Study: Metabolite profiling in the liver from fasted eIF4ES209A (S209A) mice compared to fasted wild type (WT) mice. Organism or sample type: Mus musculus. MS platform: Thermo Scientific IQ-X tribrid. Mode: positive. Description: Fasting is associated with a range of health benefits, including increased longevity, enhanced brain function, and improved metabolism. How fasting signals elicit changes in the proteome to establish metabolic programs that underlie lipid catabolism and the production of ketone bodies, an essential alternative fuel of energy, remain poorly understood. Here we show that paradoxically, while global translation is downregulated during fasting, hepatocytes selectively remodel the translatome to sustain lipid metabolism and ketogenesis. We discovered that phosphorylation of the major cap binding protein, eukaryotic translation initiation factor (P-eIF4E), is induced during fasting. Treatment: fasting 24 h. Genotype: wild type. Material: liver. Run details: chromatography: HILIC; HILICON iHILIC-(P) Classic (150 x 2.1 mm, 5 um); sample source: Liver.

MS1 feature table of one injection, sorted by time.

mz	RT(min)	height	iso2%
131.034	7.78	1.7e5	-
166.032	7.78	1.7e5	-
73.902	7.78	1.6e5	-
428.038	7.78	1.5e5	-
560.080	7.78	1.4e5	-
246.181	7.78	1.3e5	-
941.871	7.78	1.3e5	-
951.184	7.78	1.2e5	-
380.156	7.78	1.2e5	-
173.092	7.78	1.2e5	-
124.052	7.78	1.1e5	-
85.028	7.78	1.1e5	-
524.058	7.78	9.6e4	-
206.023	7.78	9.5e4	-
174.087	7.78	8.9e4	-
279.094	7.78	8.6e4	-
435.129	7.78	7.7e4	-
279.159	7.78	7.0e4	-
232.092	7.78	6.1e4	-
702.072	7.78	5.5e4	-
160.108	7.78	5.3e4	-
320.054	7.78	5.2e4	-
613.160	7.78	5.0e4	-
289.178	7.78	4.7e4	-
170.058	7.78	4.7e4	-
214.099	7.78	4.5e4	-
901.963	7.78	4.4e4	-
127.087	7.78	4.3e4	-
72.044	7.80	4.1e5	-
323.145	7.80	1.9e5	-
365.205	7.80	9.4e4	-
287.136	7.80	8.8e4	-
235.634	7.80	8.2e4	-
133.074	7.80	7.5e4	-
978.583	7.80	7.4e4	-
96.081	7.80	6.1e4	-
380.113	7.80	5.9e4	-
157.097	7.80	4.4e4	-
148.054	7.83	2.9e5	-
133.080	7.83	2.3e5	-
160.133	7.85	4.8e5	-
175.071	7.85	4.8e5	-
123.061	7.85	1.0e5	-
216.087	7.85	8.6e4	-
267.098	7.85	5.4e4	-
473.121	7.85	4.8e4	-
278.081	7.85	4.3e4	-
80.049	7.85	4.3e4	-
238.092	7.88	1.9e5	-
123.058	7.88	1.5e5	-
98.096	7.88	1.0e5	-
913.346	7.88	8.8e4	-
280.103	7.88	6.6e4	-
291.138	7.88	4.5e4	-
343.165	7.88	4.5e4	-
249.108	7.90	5.1e5	-
156.069	7.90	2.1e5	-
452.188	7.90	9.0e4	-
856.452	7.90	8.1e4	-
256.093	7.90	7.9e4	-
913.480	7.90	5.9e4	-
315.159	7.90	5.6e4	-
386.166	7.90	5.4e4	-
905.483	7.90	4.7e4	-
168.077	7.90	4.5e4	-
304.162	7.90	4.5e4	-
212.080	7.90	4.0e4	-
266.124	7.93	5.4e5	-
347.157	7.93	5.2e5	-
170.093	7.93	4.5e5	-
318.130	7.93	3.6e5	-
131.082	7.93	3.4e5	-
157.074	7.93	3.3e5	-
95.060	7.93	3.0e5	-
101.060	7.93	2.1e5	-
112.087	7.93	2.0e5	-
198.124	7.93	1.8e5	-
905.338	7.93	1.5e5	-
856.512	7.93	1.3e5	-
204.134	7.93	1.3e5	-
83.060	7.93	1.3e5	-
367.165	7.93	1.1e5	-
537.223	7.93	1.1e5	-
905.053	7.93	1.1e5	-
148.097	7.93	1.1e5	-
856.640	7.93	1.0e5	-
913.412	7.93	9.5e4	-
905.196	7.93	9.2e4	-
250.051	7.93	8.9e4	-
941.952	7.93	8.5e4	-
806.246	7.93	7.8e4	-
198.209	7.93	7.7e4	-
185.627	7.93	7.5e4	-
901.459	7.93	6.7e4	-
560.161	7.93	5.9e4	-
856.137	7.93	5.5e4	-
270.148	7.93	5.5e4	-
180.062	7.93	4.5e4	-
163.116	7.93	4.3e4	-
288.120	7.93	3.9e4	-
272.172	7.95	3.7e5	-
338.183	7.95	2.5e5	-
363.137	7.95	2.3e5	-
244.166	7.95	1.6e5	-
145.061	7.95	1.6e5	-
207.049	7.95	1.1e5	-
85.028	7.95	1.0e5	-
100.076	7.95	1.0e5	-
392.150	7.95	1.0e5	-
856.325	7.95	9.7e4	-
135.022	7.95	7.6e4	-
913.547	7.95	5.9e4	-
127.039	7.95	5.7e4	-
801.632	7.95	5.4e4	-
942.029	7.95	5.1e4	-
200.650	7.95	3.9e4	-
266.106	7.98	2.8e5	-
806.189	7.98	9.6e4	-
635.675	7.98	7.9e4	-
333.167	7.98	7.4e4	-
801.742	7.98	7.1e4	-
901.584	7.98	6.7e4	-
801.521	7.98	6.6e4	-
721.469	7.98	6.2e4	-
86.071	7.98	5.7e4	-
667.135	7.98	5.3e4	-
617.839	7.98	5.3e4	-
460.194	7.98	5.3e4	-
913.614	7.98	5.2e4	-
310.176	7.98	5.0e4	-
806.366	7.98	4.7e4	-
856.200	7.98	4.5e4	-
792.424	7.98	4.2e4	-
116.034	8.00	4.4e5	-
156.042	8.00	2.8e5	-
278.124	8.00	2.1e5	-
162.083	8.00	1.4e5	-
405.146	8.00	1.3e5	-
136.590	8.00	1.3e5	-
74.024	8.00	1.2e5	-
329.149	8.00	1.1e5	-
376.209	8.00	8.6e4	-
332.146	8.00	7.2e4	-
162.066	8.00	6.5e4	-
189.087	8.00	5.9e4	-
901.710	8.00	5.3e4	-
119.058	8.00	4.5e4	-
427.152	8.00	3.9e4	-
292.103	8.03	1.8e5	-
238.045	8.03	1.2e5	-
184.059	8.03	1.1e5	-
264.108	8.03	1.0e5	-
101.035	8.03	8.7e4	-
163.073	8.03	8.1e4	-
983.178	8.03	7.7e4	-
856.262	8.03	7.4e4	-
431.120	8.03	6.9e4	-
339.109	8.03	5.9e4	-
361.184	8.03	5.5e4	-
913.680	8.03	5.5e4	-
208.064	8.03	5.2e4	-
792.298	8.03	4.9e4	-
130.061	8.05	1.7e5	-
399.130	8.05	1.6e5	-
856.576	8.05	1.3e5	-
85.346	8.05	1.1e5	-
790.100	8.05	9.2e4	-
428.180	8.05	8.6e4	-
913.280	8.05	7.4e4	-
291.119	8.05	7.0e4	-
85.348	8.05	6.6e4	-
301.127	8.05	5.4e4	-
248.113	8.05	5.1e4	-
230.186	8.08	3.5e5	-
262.051	8.08	3.0e5	-
86.096	8.08	1.8e5	-
185.071	8.08	1.6e5	-
125.000	8.08	1.3e5	-
227.114	8.08	1.0e5	-
102.091	8.08	8.1e4	-
951.188	8.08	7.4e4	-
359.104	8.08	6.3e4	-
491.158	8.08	5.5e4	-
184.732	8.08	4.4e4	-
183.419	8.08	4.3e4	-
940.068	8.08	4.3e4	-
287.110	8.08	4.1e4	-
412.114	8.08	4.0e4	-
913.816	8.08	3.9e4	-
801.854	8.08	3.9e4	-
184.081	8.10	4.1e5	-
395.162	8.10	3.8e5	-
120.102	8.10	2.8e5	-
531.137	8.10	1.3e5	-
345.106	8.10	7.9e4	-
164.055	8.10	4.7e4	-
206.055	8.13	3.9e5	-
234.097	8.13	2.0e5	-
219.098	8.13	1.7e5	-
806.073	8.13	1.1e5	-
142.086	8.13	5.0e4	-
344.135	8.13	4.3e4	-
338.075	8.13	3.9e4	-
242.064	8.15	3.5e5	-
161.129	8.15	2.7e5	-
164.092	8.15	2.7e5	-
156.066	8.15	1.9e5	-
631.003	8.15	1.8e5	-
222.029	8.15	1.7e5	-
250.051	8.15	1.2e5	-
805.954	8.15	7.0e4	-
609.313	8.15	6.6e4	-
186.053	8.15	6.2e4	-
185.129	8.15	5.9e4	-
609.063	8.15	5.2e4	-
806.132	8.15	4.4e4	-
276.167	8.15	4.0e4	-
198.038	8.18	3.7e5	-
234.077	8.18	2.7e5	-
384.116	8.18	1.8e5	-
246.097	8.18	1.5e5	-
811.747	8.18	8.8e4	-
176.094	8.18	7.4e4	-
198.085	8.18	6.8e4	-
114.055	8.18	5.9e4	-
113.071	8.20	2.9e5	-
158.045	8.20	2.8e5	-
115.087	8.20	1.7e5	-
246.156	8.20	1.1e5	-
177.100	8.20	9.9e4	-
374.145	8.20	9.5e4	-
70.065	8.20	7.4e4	-
138.066	8.20	5.7e4	-
158.092	8.20	5.5e4	-
112.039	8.20	5.2e4	-
133.097	8.20	4.8e4	-
318.101	8.20	4.7e4	-
141.066	8.20	4.6e4	-
140.034	8.20	4.3e4	-
376.146	8.20	3.9e4	-
195.003	8.23	4.8e5	-
339.177	8.23	1.6e5	-
145.061	8.23	4.9e4	-
184.066	8.25	1.1e5	-
247.129	8.25	1.1e5	-
327.024	8.25	1.0e5	-
236.017	8.25	4.7e4	-
155.010	8.25	4.3e4	-
250.999	8.25	3.9e4	-
347.157	8.28	2.6e5	-
302.064	8.28	2.3e5	-
188.055	8.28	1.5e5	-
270.098	8.28	1.5e5	-
408.235	8.28	1.2e5	-
142.050	8.28	8.0e4	-
519.039	8.28	7.6e4	-
190.048	8.28	5.8e4	-
206.079	8.28	5.6e4	-
248.032	8.28	5.3e4	-
835.417	8.28	5.1e4	-
196.074	8.30	4.9e5	-
255.065	8.30	1.2e5	-
292.140	8.30	1.1e5	-
671.062	8.30	8.8e4	-
288.120	8.30	6.0e4	-
187.019	8.30	5.6e4	-
362.087	8.30	4.8e4	-
253.009	8.30	4.7e4	-
308.134	8.30	4.0e4	-
276.119	8.33	3.1e5	-
384.133	8.33	2.2e5	-
336.141	8.33	9.5e4	-
973.115	8.33	7.4e4	-
482.199	8.33	6.4e4	-
351.214	8.33	6.0e4	-
313.117	8.33	5.4e4	-
212.111	8.33	4.4e4	-
431.131	8.33	4.4e4	-
304.151	8.33	4.4e4	-
213.016	8.35	3.0e5	-
238.093	8.35	8.2e4	-
227.066	8.35	7.5e4	-
342.070	8.35	6.3e4	-
450.129	8.35	6.3e4	-
151.087	8.35	5.8e4	-
573.100	8.35	5.4e4	-
134.081	8.38	3.0e5	-
560.080	8.38	2.9e5	-
260.053	8.38	2.2e5	-
813.151	8.38	1.5e5	-
212.107	8.38	9.5e4	-
347.026	8.38	8.9e4	-
705.199	8.38	7.4e4	-
88.112	8.40	3.1e5	-
191.066	8.40	2.5e5	-
332.157	8.40	2.2e5	-
112.051	8.40	2.2e5	-
212.086	8.40	1.3e5	-
378.072	8.40	1.0e5	-
360.130	8.40	7.9e4	-
544.323	8.40	7.6e4	-
212.080	8.40	4.9e4	-
119.053	8.40	4.8e4	-
360.062	8.40	4.5e4	-
187.072	8.40	4.3e4	-
245.061	8.40	4.1e4	-
361.074	8.40	4.0e4	-
146.027	8.40	4.0e4	-
420.164	8.43	1.1e5	-
411.105	8.43	1.1e5	-
339.071	8.43	1.1e5	-
241.049	8.43	1.0e5	-
932.125	8.43	6.6e4	-
114.091	8.43	6.0e4	-
337.080	8.43	4.5e4	-
856.388	8.43	4.5e4	-
118.123	8.43	3.8e4	-
192.033	8.46	1.8e5	-
428.177	8.46	5.3e4	-
106.086	8.46	4.7e4	-
320.219	8.46	4.2e4	-
262.104	8.48	4.0e5	-
405.011	8.48	3.4e5	-
284.054	8.48	2.9e5	-
126.055	8.48	2.4e5	-
630.071	8.48	1.7e5	-
422.037	8.48	1.5e5	-
306.119	8.48	1.3e5	-
323.109	8.48	1.1e5	-
282.119	8.48	6.4e4	-
296.098	8.48	5.5e4	-
278.088	8.48	4.2e4	-
572.069	8.48	4.1e4	-
172.072	8.51	4.1e5	-
182.058	8.51	1.9e5	-
96.044	8.51	1.5e5	-
223.093	8.51	8.8e4	-
625.116	8.51	7.6e4	-
127.039	8.51	4.9e4	-
915.173	8.51	4.1e4	-
238.075	8.53	2.1e5	-
235.093	8.53	1.2e5	-
819.125	8.53	5.5e4	-
178.134	8.56	2.6e5	-
384.133	8.56	1.5e5	-
239.139	8.56	1.3e5	-
180.087	8.56	1.3e5	-
291.119	8.56	1.3e5	-
167.093	8.56	1.1e5	-
99.055	8.56	1.1e5	-
400.245	8.56	1.0e5	-
250.051	8.56	9.9e4	-
458.179	8.56	9.8e4	-
383.219	8.56	8.3e4	-
280.103	8.56	8.1e4	-
527.077	8.56	7.0e4	-
239.032	8.56	6.5e4	-
272.089	8.56	6.4e4	-
349.136	8.56	6.4e4	-
235.913	8.56	6.3e4	-
226.144	8.56	6.0e4	-
342.625	8.56	5.5e4	-
262.093	8.56	5.4e4	-
169.097	8.56	5.4e4	-
241.155	8.56	5.1e4	-
149.023	8.56	5.0e4	-
143.082	8.56	4.9e4	-
541.092	8.56	4.8e4	-
224.151	8.56	4.8e4	-
228.233	8.56	4.7e4	-
758.570	8.56	4.0e4	-
386.216	8.56	3.8e4	-
202.108	8.58	5.4e5	-
399.146	8.58	4.9e5	-
298.097	8.58	3.8e5	-
132.138	8.58	3.4e5	-
214.108	8.58	2.9e5	-
220.064	8.58	2.6e5	-
394.129	8.58	1.2e5	-
292.114	8.58	1.2e5	-
322.067	8.58	8.7e4	-
519.180	8.58	8.7e4	-
615.155	8.58	7.4e4	-
496.341	8.58	7.2e4	-
330.204	8.58	6.2e4	-
113.107	8.58	6.0e4	-
259.129	8.58	5.9e4	-
158.154	8.58	5.5e4	-
266.089	8.58	5.4e4	-
250.094	8.58	5.1e4	-
131.118	8.58	5.0e4	-
187.108	8.58	4.7e4	-
381.151	8.58	4.6e4	-
227.184	8.58	4.5e4	-
288.193	8.58	4.5e4	-
324.060	8.61	1.2e5	-
289.151	8.61	9.1e4	-
264.108	8.61	7.2e4	-
367.136	8.64	1.9e5	-
200.056	8.66	3.4e5	-
